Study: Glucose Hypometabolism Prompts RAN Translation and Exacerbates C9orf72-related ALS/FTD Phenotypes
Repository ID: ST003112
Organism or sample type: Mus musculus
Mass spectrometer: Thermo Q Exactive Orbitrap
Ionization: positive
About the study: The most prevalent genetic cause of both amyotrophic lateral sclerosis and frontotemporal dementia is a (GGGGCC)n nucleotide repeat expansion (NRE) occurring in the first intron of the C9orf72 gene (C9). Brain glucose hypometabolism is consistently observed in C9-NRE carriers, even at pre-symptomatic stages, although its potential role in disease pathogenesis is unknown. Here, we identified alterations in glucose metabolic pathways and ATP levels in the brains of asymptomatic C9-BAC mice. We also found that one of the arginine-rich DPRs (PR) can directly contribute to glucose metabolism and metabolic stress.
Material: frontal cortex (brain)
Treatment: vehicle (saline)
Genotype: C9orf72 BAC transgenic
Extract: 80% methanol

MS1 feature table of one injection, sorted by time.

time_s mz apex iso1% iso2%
693 234.146 2.8e5 - -
693 111.055 2.1e5 - -
693 277.115 1.3e5 - -
693 323.029 1.2e5 - -
693 306.940 9.3e4 - -
693 167.081 8.6e4 - -
693 174.127 8.6e4 - -
693 422.104 7.8e4 - -
693 281.029 6.2e4 - -
693 147.112 5.3e4 - -
693 342.139 2.5e4 - -
693 263.060 2.4e4 - -
695 408.088 2.1e5 - -
695 288.118 1.4e5 - -
695 198.096 1.1e5 - -
695 391.100 1.1e5 - -
695 502.155 9.2e4 - -
695 259.091 8.7e4 - -
695 426.046 8.4e4 - -
695 262.139 7.8e4 - -
695 440.131 7.3e4 - -
695 248.169 6.2e4 - -
695 332.155 5.9e4 - -
695 89.071 5.5e4 - -
695 307.078 4.5e4 - -
695 186.033 4.4e4 - -
695 137.107 3.7e4 - -
695 386.145 1.9e4 - -
696 285.118 2.9e5 16 -
696 203.052 2.6e5 - -
696 242.062 1.7e5 - -
696 297.033 1.4e5 - -
696 173.091 8.2e4 - -
696 263.048 5.0e4 - -
696 366.113 4.8e4 - -
696 176.091 4.7e4 - -
696 134.059 4.4e4 - -
696 147.070 4.1e4 - -
696 313.984 3.9e4 - -
696 113.090 3.7e4 - -
697 255.057 2.3e5 - -
697 241.030 2.2e5 - -
697 244.078 2.0e5 - -
697 247.139 1.2e5 - -
697 151.086 9.4e4 - -
697 128.081 7.5e4 - -
697 137.065 7.5e4 - -
697 323.107 6.9e4 - -
697 262.091 6.1e4 - -
697 173.128 4.9e4 - -
697 188.055 3.9e4 - -
697 442.183 3.9e4 - -
697 115.063 3.6e4 - -
698 233.076 2.4e5 - -
698 276.154 2.0e5 - -
698 163.053 8.8e4 - -
698 249.143 5.9e4 - -
698 337.123 5.7e4 - -
698 271.031 5.4e4 - -
698 247.047 5.1e4 - -
698 270.147 4.2e4 - -
698 142.049 3.5e4 - -
698 178.070 3.2e4 - -
699 219.097 2.7e5 - -
699 249.107 1.3e5 - -
699 416.070 1.3e5 - -
699 172.152 9.9e4 - -
699 157.073 6.9e4 - -
699 133.105 6.5e4 - -
699 289.078 6.4e4 - -
699 292.101 6.4e4 - -
699 120.101 4.5e4 - -
699 261.193 4.4e4 - -
699 187.107 4.3e4 - -
699 132.071 4.2e4 - -
699 557.088 4.0e4 - -
699 235.912 3.9e4 - -
699 358.162 3.9e4 - -
699 161.128 3.2e4 - -
699 108.068 3.0e4 - -
699 232.169 2.7e4 - -
701 250.050 2.4e5 - -
701 228.026 2.1e5 - -
701 142.020 1.8e5 - -
701 343.011 1.7e5 - -
701 470.142 1.5e5 28 -
701 449.108 9.4e4 - -
701 114.127 8.6e4 - -
701 142.017 8.3e4 - -
701 520.180 5.8e4 - -
701 258.144 5.4e4 - -
701 275.102 3.5e4 - -
701 195.087 3.4e4 - -
701 131.117 3.0e4 - -
701 161.091 2.8e4 - -
702 466.019 1.1e5 - -
702 325.091 1.0e5 - -
702 331.088 6.3e4 - -
702 285.068 6.0e4 - -
702 315.157 4.6e4 - -
